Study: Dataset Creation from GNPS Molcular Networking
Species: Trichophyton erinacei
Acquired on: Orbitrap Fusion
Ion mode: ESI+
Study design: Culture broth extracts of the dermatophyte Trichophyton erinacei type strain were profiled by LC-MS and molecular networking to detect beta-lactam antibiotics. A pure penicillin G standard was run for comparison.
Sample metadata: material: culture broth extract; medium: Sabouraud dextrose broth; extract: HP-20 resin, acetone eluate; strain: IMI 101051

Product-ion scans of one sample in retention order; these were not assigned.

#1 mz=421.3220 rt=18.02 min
213.1551 <2%> / 261.0511 <7%> / 263.1271 <15%> / 281.1891 <4%> / 291.0471 <28%> / 309.0410 <11%> / 333.1450 <2%> / 335.2271 <5%> / 339.2131 <2%> / 346.0231 <4%> / 347.1920 <3%> / 365.4350 <4%> / 366.2141 <2%> / 376.1741 <37%> / 379.3300 <3%> / 390.3900 <2%> / 392.1700 <100%> / 393.0260 <8%> / 394.1710 <5%> / 403.2940 <12%> / 404.2211 <7%>

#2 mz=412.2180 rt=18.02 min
281.0490 <2%> / 286.2231 <2%> / 294.9041 <2%> / 299.2810 <5%> / 306.1251 <4%> / 308.9760 <8%> / 322.1920 <12%> / 323.9960 <2%> / 326.1281 <98%> / 327.0471 <25%> / 333.2570 <3%> / 340.1731 <3%> / 343.0361 <4%> / 343.9450 <3%> / 352.1740 <3%> / 353.2220 <4%> / 366.0961 <3%> / 367.1651 <3%> / 368.3650 <6%> / 383.1190 <5%> / 384.1281 <6%> / 392.4720 <3%> / 393.1861 <8%> / 394.1951 <100%> / 395.1851 <42%> / 396.1171 <5%>

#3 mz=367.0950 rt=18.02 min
258.9881 <3%> / 277.0490 <100%> / 278.0190 <18%> / 349.0780 <41%> / 350.0670 <10%>

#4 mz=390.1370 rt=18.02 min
259.0491 <20%> / 260.0081 <3%> / 277.0741 <100%> / 278.1100 <18%>

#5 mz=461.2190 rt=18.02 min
275.1830 <9%> / 279.1111 <5%> / 307.2220 <7%> / 313.1280 <6%> / 320.1811 <5%> / 346.1991 <6%> / 348.1650 <10%> / 349.1261 <70%> / 373.2180 <6%> / 374.1271 <5%> / 386.0591 <5%> / 387.2350 <9%> / 398.1261 <7%> / 405.1691 <10%> / 414.1660 <6%> / 415.2641 <14%> / 416.1551 <26%> / 417.1440 <9%> / 418.2241 <13%> / 424.2410 <7%> / 425.3291 <17%> / 432.2751 <15%> / 433.2071 <37%> / 434.1850 <18%> / 442.2621 <51%> / 443.3331 <100%> / 444.2050 <36%> / 447.4081 <6%>

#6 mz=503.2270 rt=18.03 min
177.0781 <10%> / 184.0210 <8%> / 221.1231 <6%> / 280.9481 <9%> / 309.1230 <7%> / 344.1481 <5%> / 381.2050 <5%> / 385.9701 <7%> / 387.0881 <9%> / 390.1271 <8%> / 402.2751 <7%> / 415.1601 <7%> / 427.1500 <7%> / 428.1700 <5%> / 441.2471 <8%> / 449.1481 <6%> / 456.2501 <19%> / 457.2130 <21%> / 458.1250 <9%> / 459.2570 <24%> / 466.2301 <10%> / 467.2661 <11%> / 474.2401 <37%> / 475.1851 <37%> / 476.4671 <5%> / 484.2341 <93%> / 485.2061 <100%> / 486.2210 <6%>

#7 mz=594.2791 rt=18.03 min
401.1400 <13%> / 429.1571 <14%> / 435.0720 <7%> / 441.2090 <8%> / 449.7251 <7%> / 453.3370 <7%> / 459.3960 <8%> / 463.1971 <11%> / 464.1521 <7%> / 480.1561 <13%> / 481.2000 <13%> / 507.2761 <34%> / 509.1351 <7%> / 521.0920 <7%> / 535.2380 <9%> / 546.1141 <16%> / 547.2021 <20%> / 548.1611 <14%> / 551.0101 <11%> / 558.3000 <19%> / 559.3730 <7%> / 564.1500 <7%> / 565.2820 <27%> / 566.1901 <29%> / 567.3100 <7%> / 575.1700 <47%> / 576.2211 <100%> / 577.1730 <53%>

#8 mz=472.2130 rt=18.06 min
218.2041 <2%> / 324.1551 <3%> / 326.1121 <3%> / 398.1951 <5%> / 426.1790 <10%> / 427.1300 <3%> / 443.3981 <2%> / 444.2030 <100%> / 445.2330 <30%> / 453.2591 <7%> / 454.1950 <21%> / 455.2450 <8%>

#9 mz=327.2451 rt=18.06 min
109.1280 <11%> / 127.0721 <100%> / 128.1181 <6%> / 285.0751 <3%> / 300.1010 <13%> / 309.0781 <3%>

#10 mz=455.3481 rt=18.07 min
161.1730 <3%> / 211.1910 <3%> / 223.2100 <2%> / 261.1780 <2%> / 267.1221 <4%> / 268.3081 <2%> / 282.7061 <2%> / 285.1930 <3%> / 299.1870 <3%> / 311.0881 <2%> / 321.1320 <3%> / 324.0630 <4%> / 325.0681 <5%> / 329.3531 <3%> / 351.3860 <3%> / 367.8361 <5%> / 369.2971 <11%> / 408.2511 <2%> / 411.2931 <3%> / 413.0860 <3%> / 419.3661 <11%> / 426.1551 <6%> / 427.0980 <7%> / 436.2220 <5%> / 437.3560 <100%>

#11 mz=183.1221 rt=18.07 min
69.9721 <6%> / 86.0741 <3%> / 127.0781 <16%> / 138.1261 <96%> / 139.0211 <5%> / 155.1491 <100%> / 156.1431 <8%>

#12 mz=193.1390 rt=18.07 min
70.0201 <25%> / 70.9300 <2%> / 81.0871 <7%> / 83.0881 <2%> / 87.0891 <9%> / 95.0581 <4%> / 97.9900 <3%> / 105.1191 <38%> / 107.0561 <26%> / 107.9621 <2%> / 109.0530 <3%> / 119.1201 <10%> / 121.0000 <4%> / 124.1151 <3%> / 126.0161 <3%> / 133.0320 <11%> / 137.9581 <14%> / 146.9180 <3%> / 149.0540 <4%> / 150.1660 <5%> / 151.0860 <15%> / 152.0891 <19%> / 163.9570 <8%> / 165.0270 <23%> / 166.1170 <31%> / 174.0601 <2%> / 175.1071 <100%> / 179.2141 <10%>

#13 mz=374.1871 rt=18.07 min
239.1561 <2%> / 241.1811 <4%> / 267.1690 <3%> / 285.1520 <2%> / 287.1891 <3%> / 300.2050 <2%> / 313.1460 <4%> / 328.2641 <100%> / 329.2090 <25%> / 330.2241 <7%> / 331.2231 <3%> / 345.0700 <2%> / 346.1951 <15%> / 347.1210 <5%> / 355.1871 <5%> / 356.2291 <35%> / 357.2040 <14%>

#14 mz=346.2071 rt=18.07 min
233.0200 <7%> / 234.0951 <3%> / 239.1191 <3%> / 241.1020 <2%> / 251.0890 <2%> / 260.2661 <2%> / 261.0530 <100%> / 262.0451 <28%> / 278.1591 <13%> / 279.0810 <14%> / 280.1991 <2%> / 285.2061 <4%> / 286.1871 <3%> / 300.2231 <7%> / 302.1711 <2%> / 304.2310 <5%> / 318.2361 <84%> / 319.1931 <20%> / 328.2160 <68%> / 329.2061 <19%>

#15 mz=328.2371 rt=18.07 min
133.1691 <6%> / 136.1761 <6%> / 145.1481 <6%> / 147.1140 <5%> / 159.0650 <8%> / 183.0921 <9%> / 185.1751 <9%> / 192.0960 <6%> / 197.1491 <10%> / 199.1571 <11%> / 206.0580 <8%> / 213.2430 <17%> / 220.1571 <9%> / 239.2341 <77%> / 240.2061 <16%> / 241.2021 <44%> / 242.1681 <15%> / 248.1441 <12%> / 267.1691 <26%> / 268.1671 <11%> / 272.1960 <9%> / 282.2350 <6%> / 286.1281 <21%> / 300.1581 <85%> / 301.1741 <19%> / 309.1201 <10%> / 310.2210 <100%> / 311.2491 <24%>

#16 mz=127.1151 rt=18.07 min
69.9911 <16%> / 70.9510 <2%> / 82.0651 <37%> / 98.1051 <5%> / 99.1331 <100%> / 100.1360 <2%>

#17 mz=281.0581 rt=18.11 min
91.0140 <5%> / 97.0151 <51%> / 109.0061 <8%> / 119.0911 <100%> / 127.0891 <24%> / 136.9521 <13%> / 145.0321 <19%> / 202.9730 <3%> / 215.0951 <14%> / 233.0360 <15%> / 245.0441 <8%> / 263.0821 <99%> / 264.0691 <3%>

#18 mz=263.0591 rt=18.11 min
109.0811 <4%> / 119.0461 <66%> / 127.0860 <11%> / 136.9661 <3%> / 233.0191 <81%> / 245.0681 <100%>

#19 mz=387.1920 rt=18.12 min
119.1151 <25%> / 126.9801 <26%> / 137.0891 <6%> / 144.9961 <9%> / 173.1051 <2%> / 203.1191 <6%> / 215.0231 <5%> / 233.0881 <18%> / 245.0141 <12%> / 263.1081 <39%> / 265.0701 <25%> / 267.1411 <4%> / 281.1071 <100%> / 281.9221 <6%> / 369.1171 <32%>

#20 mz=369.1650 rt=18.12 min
105.0721 <100%> / 111.0991 <9%> / 132.9130 <4%> / 134.9180 <4%> / 137.1270 <4%> / 143.0990 <11%> / 145.1011 <3%> / 147.0170 <4%> / 157.0180 <5%> / 158.9251 <10%> / 177.0301 <5%> / 180.9760 <8%> / 185.0951 <13%> / 205.0000 <5%> / 213.0841 <4%> / 214.1541 <4%> / 215.1700 <3%> / 233.1521 <14%> / 244.0180 <4%> / 249.0891 <96%> / 255.0510 <6%> / 257.0180 <4%> / 265.2810 <5%> / 277.7350 <5%> / 326.1780 <7%> / 340.3430 <4%> / 351.0991 <15%> / 352.2700 <3%>

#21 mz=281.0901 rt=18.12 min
91.1160 <3%> / 97.0091 <30%> / 108.9671 <5%> / 119.1101 <65%> / 127.0551 <20%> / 137.1481 <12%> / 145.1031 <16%> / 214.9851 <9%> / 233.1441 <3%> / 245.0910 <4%> / 263.0840 <100%> / 263.9741 <4%>

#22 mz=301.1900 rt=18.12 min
105.0781 <17%> / 133.1321 <15%> / 145.0681 <27%> / 147.1331 <21%> / 149.1251 <16%> / 159.0511 <25%> / 161.1130 <23%> / 163.0821 <19%> / 171.1081 <19%> / 173.0781 <25%> / 175.1271 <16%> / 185.0791 <22%> / 187.1340 <21%> / 199.1511 <23%> / 201.1211 <27%> / 213.1300 <18%> / 215.1511 <24%> / 223.1660 <15%> / 225.1740 <37%> / 227.1901 <27%> / 241.1451 <38%> / 243.1621 <88%> / 253.2341 <15%> / 255.1631 <39%> / 265.2010 <27%> / 271.1721 <31%> / 273.1931 <19%> / 283.2291 <100%>

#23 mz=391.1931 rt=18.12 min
223.1540 <5%> / 232.2071 <5%> / 235.0501 <6%> / 253.0991 <24%> / 263.1160 <7%> / 289.0650 <5%> / 291.1620 <4%> / 305.0681 <10%> / 310.1740 <4%> / 316.2851 <5%> / 320.2791 <5%> / 321.0740 <5%> / 328.2391 <4%> / 335.2180 <7%> / 344.2161 <6%> / 345.1851 <9%> / 346.1780 <7%> / 347.0611 <4%> / 349.2000 <8%> / 350.3421 <5%> / 354.2240 <5%> / 355.2170 <10%> / 362.1810 <100%> / 363.1790 <44%> / 364.1991 <25%> / 372.2921 <61%> / 373.2070 <83%> / 374.2320 <40%>

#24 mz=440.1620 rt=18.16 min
261.0571 <3%> / 309.0831 <21%> / 310.0481 <6%> / 327.1221 <10%> / 328.0451 <2%> / 346.1411 <6%> / 371.1790 <2%> / 392.1641 <100%> / 393.1410 <27%> / 394.1560 <32%> / 395.1660 <9%> / 421.3210 <2%> / 422.1690 <43%> / 423.1560 <10%>

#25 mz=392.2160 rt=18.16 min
233.0611 <17%> / 234.0450 <3%> / 251.0320 <3%> / 261.1090 <86%> / 262.0271 <19%> / 279.0800 <39%> / 280.1631 <9%> / 346.1251 <100%> / 347.1280 <31%>

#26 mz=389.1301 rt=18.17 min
129.9140 <4%> / 254.1060 <14%> / 260.2050 <2%> / 371.1261 <100%> / 372.1060 <24%>

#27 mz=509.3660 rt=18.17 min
193.1411 <3%> / 211.1911 <11%> / 345.2120 <3%> / 349.2601 <2%> / 437.3011 <2%> / 455.3281 <15%> / 472.4680 <2%> / 473.3161 <48%> / 490.4921 <6%> / 491.3310 <100%> / 492.3481 <6%>

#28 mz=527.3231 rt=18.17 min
299.2671 <3%> / 335.0481 <2%> / 349.3021 <2%> / 394.8521 <2%> / 396.3140 <3%> / 397.8430 <3%> / 415.1521 <2%> / 437.2530 <3%> / 453.2511 <5%> / 455.3451 <14%> / 473.2910 <62%> / 480.2151 <2%> / 490.3241 <3%> / 491.3380 <100%> / 492.0591 <5%> / 498.2731 <4%> / 499.3011 <6%> / 500.2101 <5%> / 508.3121 <11%> / 509.3061 <65%> / 510.2800 <30%> / 511.1681 <4%>

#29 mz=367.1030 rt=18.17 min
259.0561 <3%> / 277.0690 <100%> / 278.0690 <18%> / 349.0621 <37%> / 350.0240 <9%>

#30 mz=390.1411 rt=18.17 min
230.9971 <2%> / 259.0201 <19%> / 277.1021 <100%> / 278.1021 <16%>

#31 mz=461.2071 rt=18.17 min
275.1111 <7%> / 277.1731 <14%> / 302.0610 <4%> / 314.0740 <5%> / 329.2331 <7%> / 349.0481 <100%> / 350.0890 <8%> / 363.0451 <6%> / 369.2291 <6%> / 387.2901 <11%> / 389.0261 <6%> / 400.2500 <5%> / 401.9680 <4%> / 404.1421 <5%> / 414.4410 <4%> / 415.3651 <13%> / 416.2900 <14%> / 417.1311 <18%> / 418.1611 <17%> / 424.1570 <12%> / 425.1891 <11%> / 426.1270 <19%> / 432.0161 <12%> / 433.0341 <18%> / 434.1181 <20%> / 442.2331 <47%> / 443.2130 <80%> / 444.1861 <25%>

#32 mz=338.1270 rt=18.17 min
239.0841 <2%> / 266.1490 <49%> / 267.0781 <100%> / 268.0500 <10%> / 269.0070 <2%> / 285.0540 <19%> / 285.9531 <2%> / 308.1620 <15%> / 309.1421 <3%> / 319.1960 <3%> / 320.1581 <21%> / 321.1660 <3%>

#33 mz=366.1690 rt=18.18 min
279.1681 <2%> / 319.1650 <3%> / 320.1861 <100%> / 321.1620 <19%> / 322.0921 <6%> / 323.0351 <2%> / 337.1431 <3%> / 338.1790 <27%> / 339.0951 <7%> / 347.2111 <7%> / 348.1240 <13%> / 349.1311 <6%>

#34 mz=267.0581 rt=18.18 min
168.9930 <3%> / 195.0371 <10%> / 210.1081 <18%> / 211.0681 <8%> / 227.1461 <3%> / 237.0660 <2%> / 239.0871 <100%> / 240.0150 <10%> / 257.0830 <24%> / 258.0531 <3%>

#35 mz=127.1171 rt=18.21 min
70.0151 <14%> / 70.9921 <4%> / 82.0281 <44%> / 99.1081 <100%>

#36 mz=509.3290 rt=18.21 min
405.2610 <2%> / 437.3031 <5%> / 455.2771 <16%> / 464.1100 <2%> / 473.3541 <45%> / 482.1781 <3%> / 491.3100 <100%> / 492.2670 <11%>

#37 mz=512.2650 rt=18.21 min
285.0670 <3%> / 299.1280 <4%> / 333.2531 <2%> / 351.1960 <3%> / 364.1060 <3%> / 381.2790 <6%> / 395.2211 <8%> / 398.1841 <3%> / 421.2901 <3%> / 439.2671 <9%> / 440.1891 <3%> / 457.3081 <24%> / 458.3311 <8%> / 465.2630 <10%> / 466.1731 <6%> / 467.2791 <3%> / 468.1731 <3%> / 474.6781 <3%> / 475.3220 <52%> / 476.2661 <29%> / 483.2151 <9%> / 484.2401 <16%> / 492.4881 <5%> / 493.3430 <100%> / 494.3401 <39%> / 495.2601 <4%>

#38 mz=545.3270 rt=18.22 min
455.3461 <8%> / 473.3311 <33%> / 491.3231 <100%> / 492.2810 <3%> / 508.7231 <4%> / 509.3410 <67%> / 510.3940 <2%> / 526.4951 <3%> / 527.3500 <21%>

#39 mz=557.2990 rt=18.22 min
175.1391 <16%> / 191.1371 <14%> / 233.1611 <43%> / 276.0560 <14%> / 291.1561 <28%> / 307.1861 <33%> / 325.1960 <16%> / 349.1391 <22%> / 365.0861 <19%> / 383.1870 <28%> / 426.1091 <14%> / 427.0810 <17%> / 444.0820 <19%> / 445.1211 <25%> / 492.3010 <16%> / 494.2111 <12%> / 499.2681 <19%> / 510.2001 <20%> / 511.2390 <15%> / 512.2731 <29%> / 513.1650 <18%> / 514.1451 <14%> / 528.2991 <12%> / 529.1901 <30%> / 530.1860 <45%> / 538.2921 <49%> / 539.2460 <100%> / 540.2471 <91%>

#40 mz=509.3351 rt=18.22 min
211.1381 <10%> / 455.3490 <14%> / 465.1770 <2%> / 472.2801 <3%> / 473.3571 <50%> / 474.1741 <3%> / 490.5611 <14%> / 491.3491 <100%> / 492.1641 <7%>

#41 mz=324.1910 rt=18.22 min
156.9830 <2%> / 210.2671 <6%> / 211.1770 <37%> / 212.1161 <8%> / 225.1921 <74%> / 226.0690 <6%> / 238.1861 <12%> / 239.1071 <55%> / 239.9190 <7%> / 253.0961 <100%> / 254.0911 <3%> / 255.0051 <5%> / 256.0130 <7%> / 257.0360 <3%> / 278.2230 <2%> / 278.9470 <2%> / 281.1280 <2%> / 282.1170 <2%> / 283.0771 <4%> / 295.1880 <4%> / 297.0951 <3%> / 305.2511 <8%> / 306.2110 <12%> / 307.2010 <10%> / 308.1240 <3%>

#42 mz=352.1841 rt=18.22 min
239.1581 <7%> / 253.0921 <4%> / 277.1660 <3%> / 295.2150 <2%> / 306.1741 <4%> / 307.1571 <2%> / 309.1000 <2%> / 323.1340 <12%> / 324.1530 <100%> / 325.0751 <8%> / 333.2271 <11%> / 334.2041 <12%> / 335.1181 <6%>

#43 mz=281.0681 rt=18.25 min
91.0290 <4%> / 97.0831 <55%> / 98.9120 <3%> / 109.0680 <9%> / 119.0181 <69%> / 127.0150 <17%> / 137.0390 <12%> / 145.0081 <7%> / 215.0451 <12%> / 232.9361 <10%> / 239.0820 <2%> / 245.0310 <4%> / 263.0431 <100%> / 268.1010 <2%>

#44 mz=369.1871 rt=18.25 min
105.1340 <20%> / 147.0200 <8%> / 184.9620 <11%> / 227.1230 <10%> / 241.1540 <21%> / 243.1110 <16%> / 245.2410 <8%> / 248.9390 <14%> / 255.0420 <11%> / 256.0370 <10%> / 257.9980 <16%> / 262.2030 <10%> / 274.2050 <12%> / 279.0891 <12%> / 282.2460 <17%> / 293.2220 <8%> / 295.2151 <11%> / 313.3031 <45%> / 322.1400 <20%> / 324.1490 <25%> / 324.9411 <11%> / 326.3130 <9%> / 333.1271 <25%> / 341.0061 <54%> / 342.0481 <23%> / 350.2451 <30%> / 351.1550 <100%> / 352.3581 <17%>

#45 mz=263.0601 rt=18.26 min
109.0570 <7%> / 119.0971 <54%> / 126.9631 <9%> / 233.0831 <81%> / 234.9450 <4%> / 238.8340 <2%> / 245.0381 <100%>

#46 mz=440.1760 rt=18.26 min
196.0841 <2%> / 198.0731 <4%> / 261.0601 <4%> / 281.0981 <2%> / 309.0821 <19%> / 310.0710 <11%> / 311.1331 <3%> / 327.0661 <9%> / 346.1831 <5%> / 353.2501 <2%> / 371.1440 <13%> / 372.2711 <4%> / 383.1291 <9%> / 384.1391 <3%> / 392.1681 <100%> / 393.1840 <28%> / 394.1560 <26%> / 395.1481 <7%> / 411.2340 <5%> / 412.2180 <2%> / 421.3451 <14%> / 422.2250 <49%> / 423.1741 <10%>

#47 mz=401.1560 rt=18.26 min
130.0680 <2%> / 144.0910 <5%> / 193.1730 <2%> / 228.1361 <3%> / 239.9820 <3%> / 252.0430 <3%> / 256.0060 <5%> / 257.9720 <6%> / 270.1121 <16%> / 271.1170 <2%> / 271.7860 <4%> / 287.0961 <6%> / 288.0380 <3%> / 328.1051 <2%> / 356.0480 <3%> / 357.9910 <3%> / 383.1651 <100%> / 384.1521 <12%> / 392.1651 <3%> / 393.2870 <5%>

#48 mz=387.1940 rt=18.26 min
119.0610 <24%> / 127.0801 <15%> / 137.0190 <6%> / 145.1411 <7%> / 203.1231 <4%> / 215.0800 <4%> / 233.0730 <15%> / 245.0771 <6%> / 263.0280 <42%> / 264.0120 <2%> / 265.0991 <25%> / 267.0821 <3%> / 281.1041 <100%> / 282.1260 <7%> / 283.1241 <4%> / 368.2151 <4%> / 369.1450 <23%> / 370.0481 <3%>

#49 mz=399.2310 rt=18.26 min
205.1300 <11%> / 241.2330 <13%> / 271.0781 <15%> / 279.0730 <12%> / 285.1911 <17%> / 298.3350 <28%> / 309.0341 <11%> / 310.2151 <19%> / 313.3511 <12%> / 316.3140 <30%> / 317.0981 <13%> / 323.3500 <11%> / 328.1141 <23%> / 329.0851 <15%> / 340.0941 <12%> / 352.3210 <28%> / 353.3300 <92%> / 354.3191 <52%> / 355.1670 <11%> / 357.8941 <10%> / 367.1020 <18%> / 370.2271 <46%> / 371.2251 <100%> / 372.1400 <23%> / 380.1551 <61%> / 381.2201 <84%> / 382.1641 <48%> / 383.2250 <16%>

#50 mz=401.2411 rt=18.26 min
196.9840 <13%> / 213.0090 <15%> / 243.0820 <10%> / 256.9850 <9%> / 266.1320 <11%> / 272.0330 <31%> / 274.2220 <9%> / 287.0930 <20%> / 289.0040 <8%> / 295.1941 <20%> / 297.3700 <17%> / 308.0881 <9%> / 312.2161 <15%> / 317.2040 <13%> / 318.1411 <14%> / 331.3571 <21%> / 340.0950 <10%> / 354.0930 <40%> / 355.3481 <21%> / 356.0750 <10%> / 357.4101 <22%> / 358.4191 <23%> / 365.2901 <18%> / 372.2771 <92%> / 373.2160 <94%> / 382.2371 <84%> / 383.2040 <100%> / 384.0981 <29%>

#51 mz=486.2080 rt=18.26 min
338.1310 <6%> / 340.1180 <2%> / 412.1780 <12%> / 430.1771 <5%> / 440.1960 <9%> / 458.2300 <63%> / 459.1930 <10%> / 467.3600 <4%> / 468.2100 <100%> / 469.1620 <8%>
